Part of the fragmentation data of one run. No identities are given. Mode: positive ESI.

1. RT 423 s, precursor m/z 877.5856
127.038:4 137.128:4 201.153:4 533.362:5 561.333:4 595.333:4 628.925:4 875.540:4 875.603:6 877.586:100

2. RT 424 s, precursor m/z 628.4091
186.121:6 267.174:7 333.165:9 389.260:7 425.326:8 622.427:7 625.389:7 625.438:9 626.462:7 628.406:100

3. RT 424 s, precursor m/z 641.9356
231.130:7 281.189:6 438.337:5 453.368:6 469.355:8 606.898:6 607.400:5 639.429:8 639.913:7 641.936:100

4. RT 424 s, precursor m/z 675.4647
209.084:8 317.165:7 343.196:6 351.217:6 385.238:6 467.314:7 672.431:6 672.472:6 673.427:18 675.466:100

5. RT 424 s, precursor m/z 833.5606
95.081:3 227.131:3 483.279:4 551.305:8 552.308:4 573.481:4 829.516:6 831.545:6 831.574:5 833.561:100

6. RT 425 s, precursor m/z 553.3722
147.079:12 151.117:12 211.092:17 491.372:24 507.364:34 508.363:24 509.369:14 535.352:13 551.394:33 553.371:100

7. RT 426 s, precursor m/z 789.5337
121.101:4 243.134:4 347.189:5 549.359:4 785.553:9 786.049:11 786.539:5 787.489:7 787.511:5 789.531:100

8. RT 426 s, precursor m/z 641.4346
227.115:4 313.271:4 360.225:5 606.394:4 606.901:4 607.400:4 638.385:5 638.424:5 639.454:20 641.433:100

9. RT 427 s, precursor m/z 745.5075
179.104:4 223.089:4 402.232:3 431.244:4 463.242:4 505.346:3 559.317:4 742.530:7 743.502:10 745.505:100

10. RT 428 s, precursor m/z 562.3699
133.083:5 151.072:4 235.131:6 261.149:6 309.135:4 447.309:6 539.427:4 559.414:35 560.418:19 562.369:100

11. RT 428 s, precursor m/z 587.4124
141.117:16 143.101:16 251.200:16 317.190:22 421.259:19 431.251:17 435.245:17 461.242:18 585.389:43 587.410:100

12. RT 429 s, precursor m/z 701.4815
165.092:6 359.217:6 401.223:8 405.218:10 419.230:8 495.334:6 697.459:6 698.458:7 699.453:14 701.478:100

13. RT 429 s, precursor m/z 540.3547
211.102:4 280.050:4 313.271:7 347.248:4 465.321:6 516.425:4 537.334:8 537.377:9 538.384:8 540.356:100

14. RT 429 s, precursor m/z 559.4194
219.098:6 235.133:7 272.038:6 301.208:11 313.263:7 335.231:8 347.260:6 469.250:5 557.380:7 559.416:100

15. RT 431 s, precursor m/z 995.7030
211.098:3 505.349:5 506.348:4 507.331:11 508.329:6 509.344:100 510.348:27 511.350:10 992.650:4 993.652:4

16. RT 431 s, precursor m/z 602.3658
121.103:38 219.137:33 227.124:40 228.136:68 246.152:54 301.181:33 430.221:35 482.318:48 542.341:50 602.364:100

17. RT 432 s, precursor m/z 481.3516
146.817:15 147.108:16 149.117:14 149.134:22 175.141:14 177.080:15 211.102:15 219.112:17 393.199:14 481.352:100

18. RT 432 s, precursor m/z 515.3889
109.101:23 135.089:13 171.101:22 186.102:12 195.058:15 229.077:13 333.239:13 344.177:15 344.206:13 515.391:100

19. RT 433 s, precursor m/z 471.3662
123.118:10 130.086:15 133.099:10 153.052:9 177.134:11 189.182:11 192.893:12 274.092:9 339.255:9 471.366:100

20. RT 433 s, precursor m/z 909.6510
323.142:6 349.164:6 465.326:6 509.349:7 521.345:7 523.370:6 620.373:5 665.486:6 907.596:10 909.649:100

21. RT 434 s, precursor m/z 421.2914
103.046:9 105.062:8 133.095:9 133.118:10 135.073:9 199.103:9 237.125:9 307.247:8 419.243:9 421.294:100

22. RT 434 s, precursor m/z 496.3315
97.101:20 121.098:24 123.080:46 143.079:21 171.099:25 313.274:51 481.345:23 493.353:39 494.358:33 496.328:100

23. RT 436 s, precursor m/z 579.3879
95.083:5 195.113:6 239.136:4 248.011:5 265.116:4 267.119:6 323.146:7 576.392:4 577.409:21 579.386:100

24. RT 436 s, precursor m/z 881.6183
167.104:7 313.276:8 383.316:8 449.344:9 521.354:14 523.364:17 545.373:8 878.557:8 879.558:13 881.620:100

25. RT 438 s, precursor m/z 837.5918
323.858:4 335.180:7 335.216:4 353.237:5 365.134:4 523.362:13 524.370:4 834.544:8 835.556:5 837.590:100

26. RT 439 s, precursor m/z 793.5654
131.084:3 291.128:3 463.261:3 569.327:2 605.398:3 677.408:2 789.513:2 790.620:3 791.540:5 793.564:100

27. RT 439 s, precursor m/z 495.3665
97.104:13 109.098:22 179.110:14 183.103:17 229.108:13 257.251:12 313.268:24 379.260:13 381.274:13 495.367:100

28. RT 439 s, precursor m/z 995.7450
184.067:8 491.336:9 493.347:8 495.364:10 496.370:7 521.345:23 523.361:100 524.359:29 525.366:13 637.443:7

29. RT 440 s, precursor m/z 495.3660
183.103:6 184.116:4 189.169:4 239.127:6 313.274:9 343.358:4 381.265:6 474.953:4 492.329:5 495.364:100

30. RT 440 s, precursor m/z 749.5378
165.098:2 184.076:2 377.231:1 450.337:1 495.211:1 565.368:1 746.489:3 747.437:2 747.498:2 749.540:100

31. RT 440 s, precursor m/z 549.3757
198.100:11 211.091:14 221.121:11 231.144:11 337.204:11 347.211:12 491.335:15 491.660:11 547.381:35 549.374:100

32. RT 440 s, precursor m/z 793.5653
125.113:8 164.199:9 339.173:8 397.204:8 449.321:20 450.329:11 789.521:14 790.530:10 791.530:29 793.568:100

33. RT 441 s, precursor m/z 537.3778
151.117:15 163.073:15 201.125:15 237.125:16 249.198:15 313.218:15 519.356:16 533.009:17 535.365:80 537.372:100

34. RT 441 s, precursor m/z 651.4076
177.149:16 211.095:21 286.149:20 335.182:25 362.160:18 365.148:18 531.353:16 648.440:39 649.432:76 651.416:100

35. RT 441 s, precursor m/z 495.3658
123.043:4 125.060:5 165.111:4 239.125:5 299.679:5 339.291:4 441.984:4 477.175:4 478.365:4 495.361:100

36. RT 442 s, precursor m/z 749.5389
237.220:9 447.250:14 497.235:11 522.371:10 546.368:11 670.414:10 746.459:14 747.476:21 747.514:19 749.537:100

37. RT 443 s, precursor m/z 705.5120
391.251:2 505.356:2 663.419:2 682.899:2 702.448:2 702.490:3 703.466:5 703.528:3 703.548:4 705.512:100

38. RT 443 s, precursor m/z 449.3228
116.845:5 147.123:7 211.981:5 230.793:5 279.076:6 279.335:5 319.183:5 344.162:6 430.343:6 449.321:100

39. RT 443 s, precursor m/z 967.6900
191.182:3 396.329:4 449.325:14 450.329:6 455.353:5 456.357:4 964.617:4 965.582:4 965.645:7 967.689:100

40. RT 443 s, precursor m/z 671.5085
294.886:13 309.156:14 399.212:19 401.231:19 417.265:14 533.362:14 583.913:15 668.436:14 668.500:25 671.504:100

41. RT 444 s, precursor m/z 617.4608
184.074:2 275.170:1 291.155:2 317.173:5 319.187:3 337.184:2 427.365:2 558.495:1 615.417:6 617.460:100

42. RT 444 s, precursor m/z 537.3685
95.051:12 171.143:10 185.061:12 212.104:16 225.111:19 226.107:11 281.142:15 534.382:15 535.358:23 537.373:100

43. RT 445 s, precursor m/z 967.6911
203.098:6 293.178:6 449.321:7 493.337:6 620.407:5 725.450:5 963.650:6 964.630:6 965.666:6 967.687:100

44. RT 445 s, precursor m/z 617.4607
149.096:1 250.160:1 305.177:1 317.174:5 318.184:1 319.183:2 320.179:1 614.463:1 615.429:2 617.459:100

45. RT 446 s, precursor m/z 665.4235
125.056:12 157.092:10 211.093:19 227.131:14 409.182:18 410.184:10 505.349:18 662.484:22 663.472:35 665.425:100

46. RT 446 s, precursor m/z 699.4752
126.101:4 227.127:11 359.234:7 401.229:11 402.236:7 441.209:6 696.477:8 697.369:6 697.475:16 699.476:100

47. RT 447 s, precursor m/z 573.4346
173.141:1 179.185:1 262.743:1 301.154:1 393.223:1 463.226:1 476.536:1 570.326:1 571.385:1 573.434:100

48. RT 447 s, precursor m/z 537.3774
119.085:6 158.009:7 163.116:6 209.080:9 241.156:8 257.184:7 534.354:11 534.398:8 535.364:33 537.376:100

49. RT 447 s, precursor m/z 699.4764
155.111:6 227.128:6 228.132:4 313.279:5 428.223:4 445.247:9 483.370:5 696.480:8 697.481:9 699.476:100

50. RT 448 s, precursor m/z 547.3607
57.935:63 99.080:65 207.063:69 211.092:57 235.104:56 238.112:56 292.106:56 359.260:58 489.233:71 545.366:100

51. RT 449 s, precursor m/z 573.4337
173.988:5 188.085:5 194.110:5 233.104:5 237.080:5 380.308:5 450.359:6 453.361:6 505.356:6 573.434:100

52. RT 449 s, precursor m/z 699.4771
97.935:4 227.125:4 267.156:5 401.229:4 402.239:5 445.242:7 447.278:4 696.463:8 697.479:13 699.476:100

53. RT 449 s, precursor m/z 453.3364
88.899:4 91.059:4 109.099:4 119.083:5 145.104:5 203.178:5 229.166:5 241.194:5 297.267:5 453.332:100

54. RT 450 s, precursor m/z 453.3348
73.899:15 115.055:13 131.054:12 133.099:12 189.196:13 199.072:11 249.067:11 358.150:13 435.292:22 453.333:100

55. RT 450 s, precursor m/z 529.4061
109.101:5 133.096:8 153.091:5 197.124:5 327.201:5 408.318:5 426.053:5 467.301:5 527.388:6 529.407:100

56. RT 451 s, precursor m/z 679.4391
197.080:4 211.095:7 423.198:15 424.200:6 491.332:14 492.333:5 505.345:10 506.354:6 677.441:12 679.441:100

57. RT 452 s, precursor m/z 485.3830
112.085:13 119.083:12 121.069:11 140.002:13 167.135:11 209.113:20 350.305:16 399.263:12 483.352:16 485.378:100

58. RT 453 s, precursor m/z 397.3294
109.063:7 142.078:7 145.133:8 149.146:9 159.115:8 171.112:7 223.160:10 369.959:7 395.236:9 397.330:100

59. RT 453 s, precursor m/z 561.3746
109.098:7 233.088:8 233.114:11 249.109:48 249.170:8 250.117:14 261.149:9 305.135:10 559.371:14 561.378:100

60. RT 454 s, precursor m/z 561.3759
67.921:3 249.109:19 250.113:4 305.134:11 313.274:4 319.219:3 524.855:4 559.365:6 559.379:6 561.375:100

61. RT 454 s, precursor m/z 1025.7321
505.344:7 506.356:3 519.362:3 546.385:4 561.381:6 562.376:3 589.413:3 687.428:2 1023.658:4 1025.728:100

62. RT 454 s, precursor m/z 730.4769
227.129:4 228.134:4 471.260:5 505.348:4 506.347:3 540.386:4 665.492:4 727.510:6 728.498:22 730.474:100

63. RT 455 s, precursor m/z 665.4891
148.118:12 209.074:12 353.224:21 354.239:14 488.341:11 662.468:27 662.946:16 663.467:56 663.535:11 665.491:100

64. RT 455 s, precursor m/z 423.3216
55.068:4 99.078:5 106.071:4 199.159:4 223.145:4 239.181:5 281.238:5 327.935:4 421.234:7 423.322:100

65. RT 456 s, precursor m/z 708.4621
227.126:6 423.328:4 454.242:4 483.382:4 704.502:8 705.455:27 705.477:18 705.495:24 706.478:22 708.463:100

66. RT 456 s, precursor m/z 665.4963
95.088:14 145.110:12 171.105:13 353.226:14 413.216:15 481.346:19 647.464:11 662.467:20 663.451:36 665.491:100

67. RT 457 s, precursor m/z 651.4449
157.080:7 211.096:15 227.124:8 395.210:11 396.214:11 477.354:11 505.349:9 585.405:8 649.424:26 651.445:100

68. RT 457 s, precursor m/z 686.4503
209.078:6 317.165:3 435.199:6 503.341:3 505.355:6 682.493:4 683.367:3 683.442:5 684.476:5 686.450:100

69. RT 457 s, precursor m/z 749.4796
177.165:19 267.120:25 269.101:15 379.218:17 493.236:18 505.344:16 507.367:19 746.513:22 747.465:35 749.490:100

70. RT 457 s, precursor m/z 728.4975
387.248:6 453.256:5 454.253:6 523.224:6 671.409:6 725.498:7 725.542:6 726.432:7 726.484:10 728.499:100

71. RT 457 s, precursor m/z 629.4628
130.116:40 213.115:41 231.122:42 317.166:100 355.217:45 402.240:36 411.368:39 586.410:36 626.419:39 627.422:92

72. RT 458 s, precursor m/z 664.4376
154.062:2 211.090:3 227.119:3 335.175:2 420.717:2 483.369:2 661.443:10 662.458:10 662.677:2 664.437:100

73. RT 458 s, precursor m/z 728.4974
125.098:3 171.100:3 227.128:5 346.168:3 401.226:3 672.441:3 725.504:5 725.601:4 726.453:3 728.496:100

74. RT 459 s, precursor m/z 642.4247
177.122:2 313.275:3 317.172:9 320.153:4 473.282:2 638.897:3 639.448:4 640.406:2 640.463:3 642.424:100

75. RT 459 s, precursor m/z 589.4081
110.073:14 174.111:15 333.165:33 334.180:20 449.319:22 449.359:16 489.345:17 497.887:14 587.405:33 589.404:100

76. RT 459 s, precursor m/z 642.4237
317.172:12 318.177:3 319.186:2 351.207:3 477.314:2 639.447:4 640.422:3 640.445:2 640.464:2 642.424:100

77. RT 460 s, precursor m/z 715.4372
171.092:58 227.128:81 233.076:100 402.226:54 437.207:58 505.347:65 531.364:61 649.464:57 712.479:58 713.469:70

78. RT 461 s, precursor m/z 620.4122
252.126:2 291.156:2 307.233:2 347.214:2 363.202:2 463.335:2 475.339:2 617.437:10 618.441:4 620.412:100

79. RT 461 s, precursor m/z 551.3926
117.963:7 125.100:7 209.077:9 211.092:23 293.215:7 341.307:16 342.317:13 475.365:8 549.374:48 551.391:100

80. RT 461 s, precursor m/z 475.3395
153.057:95 163.146:34 219.101:77 253.074:34 329.323:34 349.275:34 350.275:34 365.194:45 473.353:54 475.338:100

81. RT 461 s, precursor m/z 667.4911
151.075:15 211.094:59 410.240:16 504.321:13 505.339:14 664.447:83 664.923:15 665.459:56 665.491:76 667.490:100

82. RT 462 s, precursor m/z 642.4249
314.275:13 317.171:51 318.180:16 329.242:14 477.327:18 534.309:14 623.417:14 639.434:16 640.460:36 642.426:100

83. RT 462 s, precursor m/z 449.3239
103.070:6 155.004:7 157.068:5 193.957:7 203.121:7 375.248:7 433.252:5 447.324:18 447.409:7 449.323:100

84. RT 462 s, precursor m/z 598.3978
141.093:1 161.975:1 187.814:2 365.134:1 533.390:2 560.404:1 595.422:4 595.523:2 596.419:4 598.398:100

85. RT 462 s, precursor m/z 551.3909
122.059:5 165.131:6 177.091:6 209.077:6 211.094:21 341.305:14 447.308:6 503.689:6 549.377:78 551.390:100

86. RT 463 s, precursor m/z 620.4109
123.115:10 311.180:14 361.198:11 450.347:15 463.344:14 549.412:11 569.602:10 617.433:45 618.442:27 620.412:100

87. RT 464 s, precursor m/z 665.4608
211.095:7 351.177:4 409.219:10 455.374:4 477.354:8 483.364:4 505.354:13 662.474:7 663.457:13 665.461:100

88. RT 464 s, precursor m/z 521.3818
123.115:3 209.116:11 210.116:3 250.122:3 265.148:5 313.279:7 409.705:3 519.283:3 519.365:11 521.383:100

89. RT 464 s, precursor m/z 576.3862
233.075:5 289.099:3 290.105:2 321.168:2 337.101:1 507.367:4 557.380:2 573.374:10 574.383:7 576.386:100

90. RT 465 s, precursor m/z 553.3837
125.098:1 173.155:1 211.100:1 267.120:1 286.179:1 342.306:1 415.723:1 550.380:1 551.393:26 553.384:100

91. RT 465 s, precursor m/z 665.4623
183.100:10 209.082:9 211.094:16 212.093:11 407.243:12 409.217:25 505.349:10 662.464:9 663.471:72 665.462:100

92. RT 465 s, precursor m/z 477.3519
138.103:14 153.051:22 163.069:15 205.042:13 219.027:13 219.110:17 365.203:12 366.198:23 475.333:27 477.353:100

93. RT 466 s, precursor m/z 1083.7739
158.971:2 226.952:3 275.150:2 589.395:3 591.403:3 605.450:2 631.425:3 632.413:2 1081.729:3 1083.778:100

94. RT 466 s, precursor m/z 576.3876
249.112:13 253.993:6 317.170:8 319.152:7 321.170:9 435.308:6 573.318:7 573.388:15 574.405:20 576.386:100

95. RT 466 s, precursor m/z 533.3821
222.125:11 223.125:8 249.104:9 259.095:10 279.166:9 465.351:12 491.343:11 531.353:11 531.420:9 533.375:100

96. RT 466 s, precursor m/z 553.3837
149.124:1 268.136:1 299.297:1 327.284:1 440.835:1 550.391:1 550.635:1 551.392:6 551.453:1 553.383:100

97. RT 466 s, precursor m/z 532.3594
133.086:1 167.073:1 213.144:1 227.099:1 251.121:2 309.199:1 351.788:1 476.133:1 491.335:1 532.361:100

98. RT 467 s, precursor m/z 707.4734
125.094:9 211.092:11 225.110:10 451.228:14 505.351:15 519.371:14 520.372:9 704.512:16 705.477:19 707.470:100

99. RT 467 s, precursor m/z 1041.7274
226.950:7 345.199:6 362.944:7 579.423:7 667.278:7 701.455:6 923.605:7 1039.691:12 1039.740:12 1041.729:100

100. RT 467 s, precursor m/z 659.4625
107.085:24 211.089:21 223.150:18 317.176:19 361.248:17 475.333:30 599.438:27 657.462:26 657.473:25 659.464:100

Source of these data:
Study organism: Homo sapiens
MS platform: maXis
Study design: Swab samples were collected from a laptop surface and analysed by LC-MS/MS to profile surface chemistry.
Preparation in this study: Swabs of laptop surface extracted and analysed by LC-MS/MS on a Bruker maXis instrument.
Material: laptop surface swab
Setting: laptop surface
Title: laptop v3
Accession: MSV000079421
